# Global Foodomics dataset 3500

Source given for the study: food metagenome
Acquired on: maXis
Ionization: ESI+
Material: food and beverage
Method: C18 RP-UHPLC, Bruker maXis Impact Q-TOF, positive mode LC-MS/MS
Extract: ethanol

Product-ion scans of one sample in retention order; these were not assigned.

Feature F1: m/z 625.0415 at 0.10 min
m/z	intensità
477.9888	0.044
540.0059	0.119
558.0168	0.041
622.0287	1.000
623.0315	0.184

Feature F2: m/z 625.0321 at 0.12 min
m/z	intensità
477.9886	0.040
540.0056	0.107
558.0171	0.040
622.0291	1.000
623.0316	0.174

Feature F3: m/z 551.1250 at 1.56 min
m/z	intensità
135.0454	0.059
163.0400	1.000
164.0435	0.102
195.0868	0.615
196.0924	0.083
197.1277	0.280
317.1217	0.054
345.0531	0.035
549.2433	0.039
551.1321	0.046

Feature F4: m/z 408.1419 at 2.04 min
m/z	intensità
138.0670	0.096
144.0360	0.144
153.0421	0.112
166.0453	0.278
175.0500	0.130
194.0806	0.127
195.0876	0.319
196.0494	0.075
204.0625	0.241
210.0775	0.131
217.0699	0.497
223.0648	0.126
232.0721	0.962
235.0773	0.103
241.0766	1.000
269.0539	0.079
287.0648	0.109
320.1062	0.291

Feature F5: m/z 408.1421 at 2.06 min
m/z	intensità
138.0664	0.093
144.0382	0.140
149.0816	0.093
153.0426	0.138
166.0454	0.288
175.0514	0.158
194.0797	0.115
195.0876	0.313
204.0622	0.237
210.0766	0.100
217.0702	0.533
223.0659	0.150
232.0725	0.985
235.0801	0.106
241.0769	1.000
269.0549	0.115
287.0692	0.118
320.1070	0.323

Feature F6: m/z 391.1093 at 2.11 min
m/z	intensità
124.9909	0.030
138.0665	0.145
163.0388	0.114
195.0873	1.000
196.0901	0.101

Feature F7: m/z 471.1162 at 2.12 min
m/z	intensità
84.9599	0.122
135.0433	0.075
138.0671	0.055
145.0310	0.102
163.0389	1.000
164.0401	0.129
195.0867	0.352
249.0284	0.090
273.0274	0.186
279.0411	0.080
297.0529	0.253
315.0639	0.381
323.0427	0.057
369.0470	0.065
387.0576	0.058
411.0609	0.122
429.0714	0.180
447.0847	0.059

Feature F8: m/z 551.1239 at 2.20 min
m/z	intensità
135.0422	0.033
138.0668	0.054
145.0243	0.031
163.0388	0.642
164.0424	0.044
195.0873	1.000
196.0912	0.102
429.0708	0.047

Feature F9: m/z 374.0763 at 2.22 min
m/z	intensità
117.0342	0.087
124.9898	0.091
129.0677	0.039
135.0454	0.286
145.0262	0.203
161.0113	0.055
163.0389	1.000
164.0430	0.088
170.9995	0.037
189.0117	0.039
200.9847	0.037
215.0517	0.042
218.9971	0.039
237.0087	0.107
249.0309	0.044
255.0188	0.117
273.0284	0.228
367.0332	0.036

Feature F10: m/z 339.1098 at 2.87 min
m/z	intensità
119.0488	0.191
147.0438	1.000
148.0459	0.114
163.0376	0.121
337.1661	0.057

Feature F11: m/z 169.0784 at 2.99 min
m/z	intensità
115.0546	0.280
141.0555	0.048
142.0673	0.071
149.1063	0.062
169.0755	1.000

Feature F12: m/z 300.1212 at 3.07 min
m/z	intensità
186.0914	0.049
228.0999	0.045
270.0728	0.039
272.1246	0.041
284.0927	0.136
285.1003	0.083
298.1093	0.081
300.1232	1.000

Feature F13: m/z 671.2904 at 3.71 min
m/z	intensità
147.0440	0.183
161.0611	0.035
163.0376	0.064
177.0563	0.038
213.0849	0.036
255.1348	0.032
293.1534	0.211
311.1628	0.200
312.1631	0.044
329.1755	1.000
330.1795	0.265
347.1891	0.126
348.1841	0.041
491.2229	0.039
668.2335	0.059
668.3342	0.035
669.2499	0.040
669.3038	0.039

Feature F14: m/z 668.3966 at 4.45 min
m/z	intensità
86.0966	0.263
163.0381	0.131
199.1796	0.102
227.1763	0.103
241.0824	0.067
284.1271	0.069
312.1187	0.474
313.1234	0.073
380.1906	0.078
397.2090	0.739
398.2116	0.164
425.2026	1.000
426.2090	0.289
510.2886	0.058
538.2876	0.398
539.2889	0.079
666.2565	0.081
666.3148	0.056

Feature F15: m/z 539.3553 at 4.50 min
m/z	intensità
86.0973	1.000
87.1004	0.065
131.1183	0.046
155.0833	0.068
163.0389	0.033
183.0762	0.136
199.1800	0.240
227.1748	0.071
268.1656	0.217
269.1676	0.034
296.1605	0.499
297.1638	0.068
381.2498	0.365
382.2524	0.078
409.2445	0.390
410.2489	0.124
522.3250	0.033

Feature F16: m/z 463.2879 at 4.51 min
m/z	intensità
118.0628	0.035
120.0801	0.130
130.0663	0.051
137.0605	0.032
144.0812	0.043
146.0597	0.114
159.0908	0.211
187.0900	0.051
188.0701	0.738
189.0706	0.048
205.0958	0.044
231.1149	0.118
232.1162	0.032
401.0940	0.048
460.2030	0.036
461.1426	0.035
463.2875	1.000

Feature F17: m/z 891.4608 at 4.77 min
m/z	intensità
120.0810	0.133
199.1070	0.230
227.1029	0.630
228.1045	0.065
329.1757	0.070
340.1856	0.058
362.1719	0.137
372.1916	0.269
373.1951	0.098
390.1666	0.270
407.1929	1.000
408.1941	0.163
457.2818	0.108
458.2789	0.063
485.2753	0.170
486.2770	0.070
711.3776	0.069
889.5391	0.119

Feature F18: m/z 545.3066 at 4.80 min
m/z	intensità
114.1265	0.055
136.0769	0.068
151.1231	0.238
163.0422	0.054
179.1140	0.042
207.1137	1.000
208.1147	0.100
226.1176	0.491
227.1242	0.069
292.1977	0.041
320.1970	0.070
339.2032	0.234
340.2082	0.101
528.1837	0.042
542.2256	0.044
543.1786	0.047

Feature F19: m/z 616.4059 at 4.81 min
m/z	intensità
98.0978	0.838
136.0741	0.163
163.0387	0.250
245.1635	0.501
273.1606	0.518
386.2435	0.401
393.9711	0.336
413.9728	0.298
415.9698	0.204
455.9855	0.225
457.9889	0.158
475.9909	0.368
477.9839	0.548
485.3124	0.369
540.0046	1.000
558.0170	0.333
614.2578	0.224
616.4086	0.808

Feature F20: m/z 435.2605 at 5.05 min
m/z	intensità
116.0711	0.080
151.1221	0.367
179.1187	0.074
207.1128	1.000
208.1168	0.114
229.1551	0.048
292.2043	0.075
335.1921	0.059

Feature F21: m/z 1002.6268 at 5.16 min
m/z	intensità
180.1017	0.027
293.1870	0.027
493.3011	0.054
574.3693	0.030
1000.3757	0.034
1000.4774	0.030
1002.6235	1.000

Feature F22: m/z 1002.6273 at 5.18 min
m/z	intensità
390.2394	0.033
459.2960	0.024
671.4136	0.045
760.4637	0.063
873.5459	0.028
1000.3798	0.027
1002.6219	1.000

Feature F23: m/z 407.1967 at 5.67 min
m/z	intensità
123.0444	0.056
243.1483	1.000
244.1532	0.151
407.1947	0.139

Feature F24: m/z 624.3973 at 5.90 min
m/z	intensità
477.9887	0.044
540.0062	0.117
558.0160	0.041
622.0286	1.000

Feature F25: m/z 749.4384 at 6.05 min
m/z	intensità
523.2665	0.038
636.3544	0.155
637.3586	0.073
749.4440	1.000

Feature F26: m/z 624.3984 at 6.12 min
m/z	intensità
477.9897	0.048
540.0063	0.111
558.0157	0.043
622.0290	1.000

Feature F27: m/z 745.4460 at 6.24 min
m/z	intensità
545.3641	0.051
745.4474	1.000

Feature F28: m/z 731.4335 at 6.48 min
m/z	intensità
324.1898	0.047
572.3341	0.048
618.3480	0.237
619.3511	0.054
731.4330	1.000

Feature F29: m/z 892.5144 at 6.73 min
m/z	intensità
745.4403	0.057
892.5156	1.000

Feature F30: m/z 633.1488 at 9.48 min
m/z	intensità
633.1496	1.000

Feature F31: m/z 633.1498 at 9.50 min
m/z	intensità
225.0453	0.025
633.1482	1.000

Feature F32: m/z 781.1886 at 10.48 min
m/z	intensità
357.0652	0.037
781.1868	1.000

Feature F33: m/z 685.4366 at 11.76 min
m/z	intensità
683.4467	0.006
685.4373	1.000

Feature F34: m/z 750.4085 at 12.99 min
m/z	intensità
295.8946	0.035
709.3802	1.000
710.3855	0.505
711.3788	0.483
712.3836	0.181
713.3896	0.049

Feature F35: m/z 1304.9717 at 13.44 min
m/z	intensità
622.0279	0.127
681.9511	0.050
701.9632	1.000
702.9537	0.091
703.9610	0.493
704.9693	0.088
711.9470	0.071
1304.9719	0.112

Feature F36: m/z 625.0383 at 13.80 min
m/z	intensità
477.9886	0.045
540.0054	0.122
558.0159	0.042
622.0290	1.000
623.0322	0.180

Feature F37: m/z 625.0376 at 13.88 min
m/z	intensità
477.9886	0.043
540.0057	0.112
558.0164	0.040
622.0287	1.000
623.0323	0.171

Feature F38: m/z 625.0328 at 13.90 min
m/z	intensità
477.9894	0.044
540.0063	0.117
558.0175	0.040
622.0287	1.000
623.0322	0.179
